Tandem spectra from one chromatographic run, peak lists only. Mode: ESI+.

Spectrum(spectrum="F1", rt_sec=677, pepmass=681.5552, mzs=[347.276, 350.292, 351.297, 384.275, 385.304, 389.276, 399.295, 400.305, 411.351, 415.328, 551.332, 553.415, 563.465, 663.455, 678.516, 678.682, 679.551, 681.553], intensities=[3.3, 3.7, 3.5, 3.7, 8.2, 20.6, 16.5, 3.3, 5.4, 3.8, 5.7, 3.2, 6.4, 3.4, 4.7, 4.3, 4.1, 100.0])

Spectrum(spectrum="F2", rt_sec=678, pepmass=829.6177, mzs=[245.007, 280.998, 308.261, 312.144, 379.253, 413.362, 505.344, 517.256, 518.262, 549.479, 550.267, 643.539, 674.472, 763.345, 825.996, 827.612, 827.680, 829.612], intensities=[6.4, 5.8, 9.6, 5.1, 4.9, 6.1, 6.5, 9.4, 5.9, 5.3, 5.6, 4.6, 5.6, 4.8, 5.2, 8.7, 8.4, 100.0])

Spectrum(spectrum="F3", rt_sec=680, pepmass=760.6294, mzs=[184.072, 221.084, 299.059, 335.300, 366.301, 411.330, 425.349, 426.351, 427.360, 439.364, 440.367, 607.392, 608.391, 739.559, 756.610, 758.193, 758.512, 760.623], intensities=[7.5, 2.4, 5.6, 2.3, 2.6, 4.0, 100.0, 24.6, 6.1, 4.7, 3.9, 5.2, 2.4, 2.2, 3.0, 3.6, 2.7, 17.0])

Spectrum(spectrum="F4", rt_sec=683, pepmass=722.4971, mzs=[385.316, 411.331, 413.348, 414.350, 439.197, 495.265, 496.270, 551.327, 552.331, 607.391, 608.395, 609.391, 663.451, 664.462, 685.433, 686.448, 719.419, 720.427], intensities=[11.2, 10.5, 34.5, 6.6, 5.8, 39.7, 8.3, 59.5, 22.4, 52.0, 27.7, 5.1, 15.5, 6.4, 100.0, 6.2, 15.3, 8.5])

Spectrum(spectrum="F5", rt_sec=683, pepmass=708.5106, mzs=[175.119, 199.109, 211.163, 385.315, 399.328, 413.345, 495.268, 496.272, 551.328, 552.333, 589.455, 607.386, 608.400, 663.457, 664.459, 669.504, 705.544, 706.446], intensities=[10.1, 7.1, 8.2, 14.7, 13.5, 10.3, 44.8, 8.7, 100.0, 35.2, 7.8, 39.0, 16.5, 27.3, 8.7, 7.3, 9.2, 11.3])

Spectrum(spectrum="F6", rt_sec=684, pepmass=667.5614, mzs=[266.256, 339.298, 340.289, 347.270, 349.283, 350.279, 367.292, 368.279, 385.306, 386.299, 397.345, 401.295, 403.318, 495.266, 496.266, 552.334, 665.538, 667.557], intensities=[10.5, 16.5, 11.5, 9.3, 56.5, 16.3, 56.9, 40.7, 100.0, 28.9, 12.6, 12.8, 60.3, 9.5, 28.2, 24.5, 9.3, 70.8])

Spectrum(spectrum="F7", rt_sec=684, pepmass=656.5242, mzs=[282.276, 283.264, 335.270, 353.282, 358.282, 368.278, 371.287, 372.297, 373.283, 375.280, 376.286, 377.285, 404.317, 589.483, 628.501, 653.550, 654.540, 656.528], intensities=[6.5, 10.3, 8.9, 9.9, 9.1, 8.7, 9.3, 10.1, 9.4, 5.7, 22.6, 10.2, 6.5, 22.8, 5.5, 10.6, 13.7, 100.0])

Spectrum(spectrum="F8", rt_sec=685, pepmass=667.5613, mzs=[235.205, 265.252, 339.298, 349.283, 350.270, 367.298, 368.282, 376.280, 383.293, 385.303, 386.309, 397.340, 403.318, 496.267, 631.538, 649.559, 665.556, 667.566], intensities=[9.2, 11.2, 14.9, 34.2, 16.5, 24.8, 35.8, 9.1, 9.0, 100.0, 34.4, 24.3, 39.4, 11.7, 12.4, 11.5, 13.6, 51.5])

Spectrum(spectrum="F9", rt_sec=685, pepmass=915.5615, mzs=[309.279, 563.203, 577.244, 578.248, 579.257, 591.269, 592.245, 593.275, 594.298, 609.276, 636.260, 637.263, 637.555, 638.264, 639.270, 912.663, 913.738, 915.564], intensities=[9.9, 3.2, 58.9, 19.4, 4.1, 3.9, 3.6, 8.1, 3.7, 3.6, 23.4, 100.0, 3.4, 33.8, 10.4, 6.2, 3.1, 60.6])

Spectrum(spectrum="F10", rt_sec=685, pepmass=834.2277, mzs=[221.082, 225.044, 239.094, 281.052, 282.051, 299.063, 301.056, 355.071, 356.071, 357.066, 359.028, 372.101, 373.076, 415.033, 429.088, 718.637, 830.629, 831.616], intensities=[17.2, 9.5, 24.0, 22.4, 12.2, 35.6, 18.0, 100.0, 30.0, 8.6, 24.7, 9.7, 8.2, 15.6, 10.9, 11.4, 14.9, 10.7])

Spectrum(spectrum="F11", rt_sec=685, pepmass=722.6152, mzs=[385.316, 386.334, 396.318, 399.331, 411.333, 412.334, 413.348, 414.350, 495.272, 551.335, 607.385, 683.495, 685.432, 685.501, 719.420, 719.631, 720.431, 720.618], intensities=[17.6, 5.3, 5.5, 5.3, 23.3, 13.9, 100.0, 27.3, 7.2, 5.9, 4.8, 8.8, 15.3, 5.5, 15.7, 6.0, 14.0, 5.3])

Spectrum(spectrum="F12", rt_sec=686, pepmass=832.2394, mzs=[225.049, 239.098, 281.052, 285.009, 299.061, 300.064, 355.069, 356.071, 357.066, 359.032, 415.036, 416.039, 418.994, 429.089, 430.088, 503.114, 829.620, 830.619], intensities=[10.9, 33.0, 22.5, 11.6, 57.1, 16.5, 100.0, 48.3, 23.6, 28.9, 31.8, 29.7, 11.9, 24.1, 13.1, 11.4, 38.1, 24.9])

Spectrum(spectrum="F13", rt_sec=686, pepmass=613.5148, mzs=[235.205, 236.238, 237.088, 253.183, 269.002, 285.020, 341.300, 343.293, 349.278, 367.293, 368.306, 369.290, 385.312, 386.286, 403.311, 559.478, 567.242, 597.509], intensities=[65.2, 35.2, 34.0, 43.0, 34.4, 39.4, 41.8, 100.0, 79.9, 43.5, 60.7, 59.4, 99.2, 52.9, 48.0, 43.5, 34.8, 59.4])

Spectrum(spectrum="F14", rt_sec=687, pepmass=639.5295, mzs=[338.275, 339.295, 349.284, 350.293, 357.271, 367.292, 368.280, 369.262, 371.320, 375.289, 385.307, 386.313, 387.324, 389.293, 403.319, 622.510, 637.536, 639.526], intensities=[13.1, 21.2, 92.5, 19.0, 34.8, 42.7, 43.0, 12.8, 15.8, 13.5, 100.0, 18.1, 13.3, 16.4, 30.5, 13.7, 13.5, 35.2])

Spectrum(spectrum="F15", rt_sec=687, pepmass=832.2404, mzs=[221.085, 225.043, 239.096, 240.095, 281.051, 282.048, 299.062, 300.058, 341.017, 355.070, 356.070, 357.064, 359.028, 360.021, 373.081, 415.040, 429.084, 829.619], intensities=[15.5, 14.2, 30.3, 11.2, 18.3, 9.8, 53.4, 11.2, 9.7, 100.0, 30.6, 16.2, 23.1, 12.3, 11.2, 25.1, 13.2, 26.0])

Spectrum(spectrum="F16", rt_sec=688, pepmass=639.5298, mzs=[207.170, 322.260, 339.263, 349.285, 350.266, 351.288, 357.278, 367.296, 368.292, 369.313, 371.327, 385.305, 386.293, 403.314, 404.321, 622.527, 637.522, 639.535], intensities=[23.1, 31.5, 23.0, 92.3, 27.2, 42.0, 32.4, 52.9, 43.9, 26.1, 27.7, 100.0, 43.6, 76.1, 33.7, 24.1, 32.4, 94.0])

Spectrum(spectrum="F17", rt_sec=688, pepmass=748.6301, mzs=[394.299, 396.328, 411.281, 411.333, 412.338, 413.349, 414.351, 415.361, 425.347, 439.362, 440.367, 441.371, 711.534, 745.543, 745.599, 746.544, 746.609, 748.625], intensities=[2.8, 3.1, 2.5, 77.8, 16.8, 100.0, 24.0, 2.5, 21.6, 59.2, 11.6, 4.3, 7.7, 4.1, 2.7, 9.1, 5.4, 21.6])

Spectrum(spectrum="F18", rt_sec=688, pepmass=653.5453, mzs=[186.149, 197.141, 252.246, 313.268, 335.277, 339.260, 349.290, 371.289, 376.281, 383.255, 386.307, 389.301, 397.345, 403.318, 589.477, 636.524, 651.547, 651.580], intensities=[22.5, 22.9, 21.9, 26.4, 30.9, 29.1, 27.4, 69.7, 35.9, 25.8, 37.1, 28.2, 43.1, 39.4, 100.0, 28.0, 37.5, 47.4])

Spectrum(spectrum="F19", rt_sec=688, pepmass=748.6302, mzs=[394.306, 411.331, 412.335, 413.348, 414.353, 425.345, 426.357, 439.365, 440.365, 441.371, 493.367, 711.526, 712.514, 744.603, 745.539, 746.543, 746.616, 748.633], intensities=[4.1, 100.0, 35.2, 98.3, 32.2, 27.3, 5.2, 72.4, 20.3, 4.1, 4.9, 13.2, 6.0, 5.1, 6.8, 5.2, 8.9, 18.6])

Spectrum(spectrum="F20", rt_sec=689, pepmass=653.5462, mzs=[251.246, 283.269, 336.261, 349.285, 353.278, 354.266, 358.272, 367.298, 368.289, 371.280, 381.314, 385.304, 389.303, 403.314, 564.255, 589.479, 650.533, 651.562], intensities=[19.1, 27.2, 22.6, 32.1, 18.9, 48.3, 32.6, 18.9, 22.4, 18.7, 24.9, 42.8, 25.1, 19.3, 20.8, 100.0, 62.4, 45.6])

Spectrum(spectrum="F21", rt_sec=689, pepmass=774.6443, mzs=[299.060, 359.030, 393.321, 411.331, 422.342, 425.349, 439.365, 440.369, 441.374, 535.463, 633.581, 718.627, 754.594, 758.610, 771.626, 772.572, 772.620, 774.644], intensities=[4.9, 6.3, 6.2, 5.1, 5.6, 14.9, 100.0, 27.2, 13.0, 5.0, 4.9, 5.7, 6.4, 4.9, 12.9, 4.8, 7.7, 11.4])

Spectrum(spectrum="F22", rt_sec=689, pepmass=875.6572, mzs=[247.089, 314.081, 371.150, 534.268, 553.285, 565.244, 579.256, 597.273, 598.287, 633.392, 673.548, 761.517, 762.544, 763.520, 764.541, 872.691, 873.638, 875.655], intensities=[2.8, 2.9, 3.1, 2.8, 5.5, 2.9, 3.7, 11.8, 4.0, 3.7, 3.8, 3.0, 2.8, 6.5, 3.5, 3.9, 21.0, 100.0])

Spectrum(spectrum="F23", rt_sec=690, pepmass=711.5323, mzs=[179.113, 183.061, 188.152, 201.166, 213.160, 251.179, 297.276, 298.259, 385.320, 400.334, 454.210, 501.477, 619.406, 640.438, 697.432, 708.539, 709.569, 711.526], intensities=[17.6, 40.3, 15.1, 14.2, 16.8, 16.0, 21.5, 13.5, 25.2, 30.7, 15.0, 14.6, 14.0, 13.5, 15.1, 24.6, 31.6, 100.0])

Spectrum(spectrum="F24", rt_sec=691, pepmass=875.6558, mzs=[205.073, 255.240, 284.183, 285.092, 287.232, 552.289, 553.291, 554.285, 596.254, 597.271, 598.474, 656.509, 681.553, 832.581, 871.160, 872.576, 873.640, 875.654], intensities=[3.7, 5.0, 5.4, 4.4, 5.2, 8.9, 9.4, 4.2, 3.9, 17.2, 3.6, 3.7, 4.4, 4.0, 3.7, 3.9, 25.5, 100.0])

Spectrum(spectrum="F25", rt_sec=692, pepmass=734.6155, mzs=[397.316, 399.333, 400.325, 408.326, 411.331, 412.329, 413.350, 414.355, 425.348, 426.353, 427.362, 439.365, 673.551, 697.509, 731.564, 732.568, 732.616, 734.618], intensities=[10.2, 6.9, 2.6, 4.8, 32.8, 3.5, 16.1, 5.3, 100.0, 18.3, 4.2, 5.3, 2.7, 2.7, 3.2, 2.6, 3.5, 13.9])

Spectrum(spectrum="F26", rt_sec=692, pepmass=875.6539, mzs=[286.118, 299.065, 313.088, 364.216, 369.136, 429.092, 503.244, 553.282, 596.259, 597.267, 598.280, 623.425, 832.568, 840.360, 872.599, 872.702, 873.636, 875.657], intensities=[4.6, 6.3, 6.1, 4.6, 4.4, 5.4, 5.1, 7.2, 4.9, 20.8, 5.1, 4.7, 4.2, 4.5, 6.6, 4.3, 12.4, 100.0])

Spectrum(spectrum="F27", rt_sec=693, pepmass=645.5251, mzs=[287.048, 294.281, 327.079, 349.287, 350.275, 352.316, 365.263, 373.281, 376.280, 385.308, 386.309, 389.282, 404.324, 577.475, 642.496, 642.602, 643.563, 645.522], intensities=[9.8, 12.3, 10.0, 10.1, 12.3, 17.4, 9.8, 11.9, 52.5, 21.0, 12.0, 9.7, 19.5, 13.1, 9.9, 24.0, 15.6, 100.0])

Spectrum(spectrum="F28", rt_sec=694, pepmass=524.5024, mzs=[239.233, 250.214, 253.232, 254.251, 268.262, 269.265, 270.273, 282.235, 282.277, 283.277, 284.255, 284.285, 286.271, 301.297, 358.304, 493.837, 521.501, 524.506], intensities=[6.2, 4.2, 5.9, 23.5, 100.0, 13.9, 11.6, 3.2, 91.6, 20.5, 4.7, 5.8, 10.0, 5.2, 5.7, 4.2, 5.2, 5.4])

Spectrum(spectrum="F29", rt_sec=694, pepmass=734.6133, mzs=[309.283, 392.227, 394.321, 397.321, 398.319, 399.333, 400.340, 411.335, 412.341, 413.342, 425.346, 426.350, 427.354, 468.238, 553.992, 636.558, 686.400, 734.620], intensities=[5.0, 3.4, 4.9, 18.2, 3.4, 15.3, 4.9, 36.9, 11.1, 17.3, 100.0, 27.5, 3.2, 3.2, 3.1, 3.0, 3.3, 18.4])

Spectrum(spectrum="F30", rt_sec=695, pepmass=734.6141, mzs=[280.263, 337.301, 397.317, 399.327, 400.330, 408.322, 411.331, 412.334, 413.344, 414.342, 425.350, 426.352, 439.346, 551.338, 647.427, 730.570, 731.580, 734.619], intensities=[3.4, 3.9, 11.5, 10.0, 4.0, 8.9, 38.0, 12.6, 11.1, 5.0, 100.0, 25.2, 3.5, 3.8, 3.5, 3.6, 4.1, 17.7])

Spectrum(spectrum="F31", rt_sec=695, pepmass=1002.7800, mzs=[223.064, 225.039, 299.064, 307.263, 308.264, 309.279, 310.280, 355.074, 356.066, 357.063, 358.071, 371.100, 429.090, 430.090, 439.347, 1000.697, 1000.763, 1002.792], intensities=[6.5, 9.0, 17.0, 100.0, 19.2, 96.6, 24.5, 15.1, 11.6, 17.4, 9.1, 17.0, 6.7, 11.5, 6.8, 9.2, 6.5, 9.4])

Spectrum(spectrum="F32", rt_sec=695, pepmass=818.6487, mzs=[258.165, 267.085, 279.152, 313.082, 317.180, 360.032, 418.258, 429.303, 507.108, 576.396, 653.536, 660.542, 662.534, 663.529, 706.522, 707.533, 816.568, 818.649], intensities=[3.5, 3.3, 3.3, 3.2, 3.6, 3.2, 3.9, 4.0, 3.6, 3.7, 4.1, 4.5, 13.7, 8.9, 21.1, 4.4, 4.8, 100.0])

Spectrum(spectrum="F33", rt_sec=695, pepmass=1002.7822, mzs=[223.059, 287.012, 307.264, 308.268, 309.281, 310.283, 351.295, 355.068, 356.073, 357.065, 359.025, 371.105, 372.097, 373.107, 395.319, 1000.700, 1000.729, 1002.785], intensities=[10.3, 6.7, 38.5, 7.3, 100.0, 9.1, 7.0, 6.8, 8.2, 15.6, 8.0, 5.9, 6.7, 6.0, 5.8, 8.2, 7.9, 10.7])

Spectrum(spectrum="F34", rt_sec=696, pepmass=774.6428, mzs=[265.196, 282.273, 309.380, 375.302, 380.321, 385.227, 425.345, 439.365, 440.369, 459.298, 618.607, 706.632, 707.639, 728.647, 770.630, 771.404, 771.623, 772.616], intensities=[3.0, 3.2, 3.7, 6.2, 4.3, 3.5, 13.8, 100.0, 28.6, 3.6, 3.2, 13.6, 21.9, 3.2, 3.3, 3.6, 10.8, 4.0])

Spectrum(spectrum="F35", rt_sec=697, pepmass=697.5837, mzs=[178.137, 248.204, 376.286, 377.332, 378.292, 385.329, 386.324, 396.290, 429.277, 485.348, 535.463, 575.501, 597.480, 670.549, 694.610, 695.573, 695.608, 697.584], intensities=[10.2, 10.0, 68.5, 9.0, 25.1, 9.4, 12.2, 9.6, 9.8, 8.9, 12.2, 16.9, 12.5, 11.8, 17.7, 32.7, 20.8, 100.0])

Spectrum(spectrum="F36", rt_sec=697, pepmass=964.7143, mzs=[186.063, 239.135, 242.288, 307.261, 308.278, 309.277, 310.283, 312.281, 373.144, 380.024, 552.272, 639.279, 690.427, 907.760, 960.750, 961.681, 962.661, 964.713], intensities=[2.5, 2.4, 2.5, 7.7, 5.8, 14.2, 17.3, 2.9, 2.6, 2.4, 2.3, 3.5, 2.2, 2.4, 2.3, 4.1, 2.5, 100.0])

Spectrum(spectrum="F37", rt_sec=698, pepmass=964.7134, mzs=[233.241, 307.259, 308.273, 309.278, 310.279, 311.297, 372.148, 390.150, 599.170, 621.269, 639.276, 694.441, 707.527, 960.749, 961.645, 961.749, 962.698, 964.714], intensities=[2.4, 7.9, 4.8, 10.6, 4.1, 3.3, 1.9, 1.9, 2.1, 2.6, 2.4, 2.1, 2.1, 1.9, 2.1, 4.0, 3.0, 100.0])

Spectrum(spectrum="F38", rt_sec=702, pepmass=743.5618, mzs=[189.166, 197.075, 209.082, 221.079, 227.191, 355.330, 375.292, 411.332, 412.336, 413.356, 425.348, 439.362, 615.497, 709.512, 712.580, 725.557, 727.574, 741.558], intensities=[8.2, 6.4, 6.4, 6.7, 6.6, 6.6, 10.8, 100.0, 16.6, 9.7, 28.1, 9.9, 7.1, 6.9, 7.7, 8.7, 8.5, 10.2])

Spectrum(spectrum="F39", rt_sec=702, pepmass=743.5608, mzs=[197.079, 203.071, 219.107, 261.114, 315.158, 394.312, 397.314, 411.331, 412.334, 413.350, 439.367, 726.558, 727.481, 727.576, 741.519, 741.551, 741.601, 743.563], intensities=[12.4, 13.3, 9.4, 8.8, 9.9, 9.9, 8.7, 100.0, 18.2, 15.8, 27.5, 9.5, 8.9, 17.9, 13.6, 15.0, 14.0, 13.2])

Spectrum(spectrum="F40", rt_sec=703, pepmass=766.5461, mzs=[425.350, 426.358, 650.457, 691.509, 692.502, 705.532, 706.631, 707.634, 708.642, 733.512, 734.527, 735.528, 737.526, 750.566, 751.665, 762.580, 763.589, 766.549], intensities=[12.2, 7.4, 11.9, 20.1, 15.4, 8.7, 14.4, 7.8, 9.4, 33.5, 28.1, 14.7, 10.4, 10.7, 7.4, 14.3, 18.3, 100.0])

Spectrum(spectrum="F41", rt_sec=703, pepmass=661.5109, mzs=[173.133, 235.095, 281.187, 306.160, 324.243, 351.269, 378.299, 383.301, 421.340, 449.216, 547.430, 548.424, 590.485, 643.499, 646.504, 658.502, 659.561, 661.516], intensities=[11.3, 24.6, 10.0, 10.2, 9.6, 10.3, 75.5, 9.1, 8.9, 8.3, 19.5, 11.9, 11.4, 14.5, 8.5, 18.4, 100.0, 53.1])

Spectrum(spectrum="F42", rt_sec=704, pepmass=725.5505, mzs=[173.130, 191.198, 197.081, 235.093, 249.121, 309.184, 311.289, 331.185, 385.312, 396.319, 413.349, 414.351, 415.357, 441.299, 722.466, 722.630, 723.522, 723.612], intensities=[6.9, 5.2, 14.4, 8.1, 4.6, 5.1, 5.1, 5.7, 8.7, 5.6, 100.0, 34.4, 9.6, 4.9, 4.7, 5.2, 6.0, 8.4])

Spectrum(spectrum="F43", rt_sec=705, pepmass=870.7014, mzs=[307.263, 308.267, 309.278, 310.280, 591.262, 593.268, 870.694], intensities=[69.6, 17.5, 100.0, 23.2, 6.5, 4.9, 6.5])

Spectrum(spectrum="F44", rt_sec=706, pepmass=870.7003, mzs=[251.199, 307.263, 308.267, 309.279, 310.281, 311.288, 409.274, 436.287, 591.257, 592.262], intensities=[2.1, 87.8, 19.9, 100.0, 22.8, 2.4, 2.5, 2.6, 4.6, 4.1])

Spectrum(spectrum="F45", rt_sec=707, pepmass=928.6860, mzs=[306.176, 335.305, 355.068, 356.073, 359.030, 362.167, 364.166, 378.291, 591.263, 650.276, 651.279, 652.283, 688.478, 868.656, 908.668, 924.711, 926.680, 928.682], intensities=[4.0, 3.3, 4.1, 5.9, 5.6, 7.9, 3.7, 4.1, 8.2, 7.1, 18.1, 9.9, 3.4, 6.3, 4.2, 3.2, 6.2, 100.0])

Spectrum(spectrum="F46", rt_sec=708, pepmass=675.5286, mzs=[283.213, 283.263, 284.271, 304.192, 311.302, 383.296, 402.235, 561.432, 604.497, 615.588, 658.502, 671.561, 671.725, 672.564, 672.632, 673.570, 673.632, 675.524], intensities=[8.0, 59.4, 8.7, 7.9, 7.8, 8.0, 8.0, 7.7, 9.4, 7.4, 21.4, 8.1, 7.2, 8.7, 9.4, 17.8, 11.4, 100.0])

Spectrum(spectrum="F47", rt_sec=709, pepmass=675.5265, mzs=[237.097, 283.262, 284.270, 333.158, 373.266, 378.320, 386.346, 561.446, 563.458, 604.498, 615.513, 641.479, 658.512, 672.538, 672.635, 673.543, 673.618, 675.534], intensities=[11.1, 70.8, 10.6, 10.6, 10.5, 10.9, 10.7, 19.5, 15.5, 25.9, 16.9, 12.1, 14.0, 10.8, 31.3, 27.0, 10.5, 100.0])

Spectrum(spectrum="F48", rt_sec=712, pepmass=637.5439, mzs=[208.179, 233.197, 321.252, 322.246, 324.258, 341.242, 349.287, 350.270, 351.312, 357.281, 367.294, 368.285, 375.293, 385.304, 401.295, 403.314, 635.494, 637.537], intensities=[6.4, 8.4, 9.1, 5.8, 8.8, 6.8, 19.3, 8.9, 8.8, 7.6, 17.3, 8.5, 7.3, 21.9, 7.7, 14.3, 20.5, 100.0])

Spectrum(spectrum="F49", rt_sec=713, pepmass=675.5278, mzs=[189.159, 283.262, 535.470, 560.470, 561.440, 562.458, 603.578, 605.490, 615.489, 616.490, 622.417, 641.518, 659.499, 659.543, 672.536, 673.548, 673.576, 675.527], intensities=[8.5, 9.0, 12.0, 9.7, 10.4, 12.0, 7.4, 6.9, 22.9, 7.3, 7.6, 9.7, 9.1, 8.0, 10.4, 25.1, 26.0, 100.0])

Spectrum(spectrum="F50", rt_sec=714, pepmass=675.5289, mzs=[233.191, 283.262, 373.277, 411.328, 420.338, 535.464, 561.455, 562.465, 615.490, 616.502, 656.543, 657.514, 657.569, 658.514, 672.599, 672.637, 673.547, 675.526], intensities=[9.0, 17.3, 9.5, 12.4, 11.9, 17.5, 17.2, 9.3, 17.2, 18.8, 10.2, 10.5, 12.1, 11.4, 9.6, 8.7, 46.2, 100.0])

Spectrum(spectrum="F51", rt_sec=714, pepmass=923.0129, mzs=[316.149, 355.071, 362.158, 380.170, 381.172, 400.007, 430.267, 551.258, 552.267, 553.267, 640.283, 641.283, 789.991, 918.565, 919.679, 920.589, 920.676, 923.018], intensities=[13.8, 17.6, 79.5, 38.8, 23.7, 13.4, 13.0, 13.9, 14.1, 14.2, 16.3, 24.1, 21.5, 28.1, 13.4, 15.3, 14.1, 100.0])

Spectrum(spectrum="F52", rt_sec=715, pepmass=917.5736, mzs=[309.278, 368.218, 551.267, 552.266, 553.269, 579.253, 607.250, 636.287, 637.261, 638.266, 639.280, 640.292, 831.581, 831.622, 885.546, 900.726, 915.640, 917.580], intensities=[21.3, 7.2, 100.0, 79.6, 17.7, 16.2, 10.0, 16.6, 43.7, 25.6, 85.7, 29.9, 7.8, 14.8, 7.5, 8.5, 12.4, 67.7])

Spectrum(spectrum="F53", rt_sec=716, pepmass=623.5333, mzs=[210.210, 225.192, 271.122, 305.271, 323.269, 324.291, 333.293, 341.273, 352.285, 353.286, 369.310, 371.290, 385.314, 387.323, 395.326, 620.495, 620.635, 623.524], intensities=[13.5, 16.3, 12.5, 20.7, 22.4, 14.1, 21.7, 21.0, 27.8, 14.4, 33.8, 21.7, 24.7, 15.6, 17.3, 13.4, 19.5, 100.0])

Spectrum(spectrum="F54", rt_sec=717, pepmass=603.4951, mzs=[295.263, 300.283, 305.209, 395.338, 547.501, 565.508, 571.509, 583.592, 585.589, 588.582, 600.609, 601.475, 601.518, 601.549, 601.623, 603.489], intensities=[7.3, 12.7, 7.4, 10.1, 5.8, 5.7, 5.7, 4.9, 8.5, 6.8, 8.9, 5.3, 7.8, 12.5, 6.9, 100.0])

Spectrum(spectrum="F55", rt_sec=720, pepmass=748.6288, mzs=[354.292, 396.319, 411.331, 412.337, 413.348, 414.351, 415.352, 425.346, 426.346, 439.363, 440.363, 629.503, 630.509, 711.527, 712.533, 745.590, 746.603, 748.630], intensities=[3.0, 3.2, 64.1, 17.7, 100.0, 23.1, 3.1, 25.8, 9.8, 43.4, 14.5, 10.0, 4.4, 9.7, 3.2, 3.3, 6.2, 13.2])

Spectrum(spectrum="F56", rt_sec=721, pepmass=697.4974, mzs=[327.229, 381.247, 395.318, 411.312, 467.237, 535.479, 537.312, 557.450, 575.497, 608.392, 629.516, 630.518, 631.510, 655.437, 678.527, 694.584, 695.529, 695.576], intensities=[12.8, 8.1, 9.7, 11.5, 11.2, 12.1, 16.2, 15.2, 14.6, 8.0, 100.0, 63.2, 9.5, 8.7, 8.7, 13.3, 19.6, 29.9])

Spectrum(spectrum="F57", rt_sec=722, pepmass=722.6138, mzs=[311.294, 385.315, 399.336, 411.333, 412.341, 413.348, 414.350, 561.480, 603.509, 604.498, 657.561, 683.488, 685.505, 719.599, 720.453, 720.552, 720.600, 722.610], intensities=[7.4, 21.8, 5.7, 20.8, 5.9, 100.0, 33.4, 5.6, 6.5, 8.8, 6.7, 10.7, 12.8, 5.7, 15.3, 5.9, 4.8, 15.6])

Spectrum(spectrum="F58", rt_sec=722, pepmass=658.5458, mzs=[201.036, 350.266, 369.288, 373.284, 374.284, 376.314, 379.315, 381.315, 385.304, 385.339, 386.301, 403.332, 503.381, 637.544, 655.541, 655.573, 656.564, 658.548], intensities=[5.9, 9.5, 6.7, 22.7, 8.1, 6.9, 6.3, 6.5, 5.8, 6.1, 10.2, 6.3, 6.0, 6.4, 7.0, 11.6, 5.7, 100.0])

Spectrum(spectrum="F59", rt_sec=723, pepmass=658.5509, mzs=[335.268, 350.275, 361.323, 367.291, 373.284, 386.315, 387.302, 417.326, 466.322, 547.440, 591.493, 643.494, 655.524, 655.548, 655.600, 656.542, 656.600, 658.554], intensities=[6.9, 16.4, 7.8, 10.1, 26.4, 7.8, 14.4, 7.3, 8.4, 8.8, 10.2, 13.5, 11.5, 15.0, 15.6, 15.0, 15.6, 100.0])

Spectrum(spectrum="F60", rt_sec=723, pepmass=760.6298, mzs=[184.072, 195.003, 366.304, 408.317, 411.337, 412.336, 413.345, 425.348, 426.350, 427.360, 439.364, 440.366, 725.544, 726.548, 757.496, 760.628], intensities=[10.7, 2.8, 4.5, 3.9, 2.4, 2.3, 2.3, 100.0, 22.8, 4.4, 7.8, 2.5, 2.6, 2.1, 2.2, 10.2])

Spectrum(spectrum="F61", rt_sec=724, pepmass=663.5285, mzs=[245.091, 339.298, 349.288, 367.295, 368.283, 380.274, 383.291, 384.297, 385.305, 397.344, 403.316, 483.258, 548.439, 549.445, 646.498, 660.601, 661.515, 663.522], intensities=[14.6, 32.0, 57.0, 50.9, 27.7, 20.0, 15.9, 17.6, 67.5, 28.2, 81.0, 34.0, 18.6, 21.1, 14.5, 14.1, 85.7, 100.0])

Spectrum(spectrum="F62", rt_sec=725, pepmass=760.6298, mzs=[175.121, 184.074, 195.002, 407.339, 408.331, 411.333, 413.352, 425.349, 426.351, 427.362, 439.370, 565.526, 566.519, 725.534, 741.573, 757.612, 758.191, 760.632], intensities=[3.9, 25.4, 4.1, 3.0, 3.5, 5.1, 6.5, 100.0, 47.7, 8.8, 5.5, 2.9, 3.2, 4.3, 2.8, 3.1, 2.8, 21.1])

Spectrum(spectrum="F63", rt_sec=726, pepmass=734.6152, mzs=[195.003, 394.310, 397.322, 399.332, 411.333, 412.334, 413.347, 414.348, 425.348, 425.414, 426.353, 427.366, 439.362, 440.373, 697.515, 731.615, 732.611, 734.612], intensities=[9.5, 2.3, 8.3, 10.8, 37.7, 6.4, 27.8, 6.9, 100.0, 2.8, 20.9, 8.1, 3.2, 3.7, 3.9, 9.5, 11.5, 11.3])

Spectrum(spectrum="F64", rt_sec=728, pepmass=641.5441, mzs=[235.204, 335.266, 339.300, 340.252, 340.298, 349.282, 350.285, 357.273, 367.296, 368.281, 371.296, 371.324, 385.307, 386.303, 403.314, 404.323, 639.538, 641.536], intensities=[12.4, 16.9, 24.4, 10.0, 9.2, 30.0, 14.2, 21.1, 30.9, 25.7, 14.6, 10.7, 100.0, 23.0, 58.2, 9.3, 37.5, 28.8])

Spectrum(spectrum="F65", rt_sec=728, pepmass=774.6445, mzs=[184.891, 195.003, 252.023, 352.902, 419.320, 425.344, 426.358, 430.912, 439.361, 439.463, 440.365, 441.362, 453.372, 575.499, 576.508, 708.451, 709.496, 774.642], intensities=[2.7, 5.0, 3.8, 2.7, 2.5, 10.3, 2.4, 3.0, 100.0, 2.4, 26.5, 10.0, 4.0, 3.4, 2.7, 2.7, 2.4, 15.1])

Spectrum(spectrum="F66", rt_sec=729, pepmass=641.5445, mzs=[339.304, 340.291, 349.285, 350.278, 357.273, 367.295, 368.285, 369.306, 371.293, 371.321, 383.291, 385.306, 386.305, 403.312, 404.320, 623.530, 639.526, 641.545], intensities=[19.5, 23.9, 50.9, 20.7, 20.2, 46.2, 37.8, 18.1, 17.1, 32.3, 17.6, 100.0, 31.8, 33.7, 24.8, 14.6, 27.4, 58.5])

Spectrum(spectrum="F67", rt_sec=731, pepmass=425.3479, mzs=[170.992, 181.868, 196.987, 202.110, 212.925, 212.963, 215.951, 223.086, 271.984, 325.268, 345.181, 365.310, 366.299, 366.922, 367.302, 383.364, 408.325, 425.350], intensities=[9.6, 13.3, 9.8, 10.2, 10.5, 11.0, 9.7, 12.9, 10.9, 10.0, 11.7, 15.9, 50.7, 10.2, 12.9, 12.1, 28.8, 100.0])

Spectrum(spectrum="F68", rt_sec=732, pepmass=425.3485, mzs=[175.105, 184.080, 187.146, 229.048, 240.159, 253.108, 260.814, 290.900, 313.760, 322.310, 341.237, 346.234, 366.302, 367.306, 377.122, 408.323, 409.323, 425.347], intensities=[10.4, 17.3, 14.8, 11.3, 11.7, 14.5, 14.5, 17.0, 11.1, 22.4, 12.2, 10.1, 31.3, 14.3, 19.9, 19.6, 20.6, 100.0])

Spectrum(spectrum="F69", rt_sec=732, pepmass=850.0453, mzs=[247.934, 291.006, 299.255, 300.263, 509.371, 523.462, 524.470, 551.508, 552.497, 563.152, 564.190, 675.982, 678.625, 680.310, 704.073, 808.004, 809.007, 810.005], intensities=[5.2, 5.7, 16.8, 5.6, 4.2, 5.7, 7.8, 4.2, 5.5, 5.2, 4.2, 4.8, 5.4, 4.5, 4.2, 100.0, 19.6, 5.3])

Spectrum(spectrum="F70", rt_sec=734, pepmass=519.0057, mzs=[250.947, 307.332, 311.276, 322.899, 359.326, 377.735, 386.478, 386.986, 395.480, 395.979, 407.300, 424.474, 424.963, 442.482, 445.755, 448.207, 480.484, 498.487], intensities=[45.4, 33.0, 37.6, 35.8, 49.6, 33.7, 90.1, 57.8, 64.2, 61.3, 35.1, 100.0, 42.2, 32.6, 36.2, 49.6, 61.7, 81.2])

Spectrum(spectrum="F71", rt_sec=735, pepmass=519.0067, mzs=[173.994, 250.957, 282.165, 343.838, 368.967, 395.486, 412.949, 413.919, 424.473, 442.493, 451.491, 480.487, 485.289, 494.774, 498.482, 498.985, 499.488, 507.495], intensities=[24.5, 33.0, 27.0, 25.0, 31.5, 100.0, 26.2, 28.0, 63.8, 34.3, 71.5, 36.0, 31.2, 25.8, 25.2, 25.5, 28.2, 30.5])

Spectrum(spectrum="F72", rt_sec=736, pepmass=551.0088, mzs=[209.966, 227.919, 232.930, 294.990, 312.284, 351.888, 365.991, 368.447, 368.999, 411.928, 441.511, 459.235, 462.967, 479.500, 483.977, 507.485, 518.778, 528.016], intensities=[49.7, 47.1, 52.4, 61.4, 47.1, 52.9, 100.0, 73.0, 59.8, 47.1, 60.3, 57.1, 48.7, 52.9, 55.6, 58.2, 61.4, 48.1])

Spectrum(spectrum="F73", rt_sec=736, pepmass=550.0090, mzs=[214.914, 224.939, 244.911, 333.098, 359.220, 365.972, 375.452, 386.469, 414.721, 421.499, 423.754, 432.927, 433.461, 451.487, 481.324, 504.751, 521.894, 526.479], intensities=[100.0, 65.4, 43.9, 46.3, 45.3, 59.3, 51.4, 55.1, 42.5, 54.2, 46.7, 46.7, 43.0, 54.2, 62.2, 62.2, 47.7, 46.3])

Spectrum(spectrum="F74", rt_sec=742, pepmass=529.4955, mzs=[256.891, 286.131, 313.201, 342.355, 344.905, 357.292, 400.408, 404.715, 417.792, 424.473, 429.219, 430.279, 433.478, 441.062, 442.474, 462.785, 480.486, 520.703], intensities=[22.7, 19.2, 17.8, 20.0, 19.0, 18.8, 17.8, 19.8, 19.2, 100.0, 24.3, 17.3, 19.6, 19.0, 27.6, 19.8, 45.7, 22.7])

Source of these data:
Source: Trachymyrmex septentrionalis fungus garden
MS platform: maXis
This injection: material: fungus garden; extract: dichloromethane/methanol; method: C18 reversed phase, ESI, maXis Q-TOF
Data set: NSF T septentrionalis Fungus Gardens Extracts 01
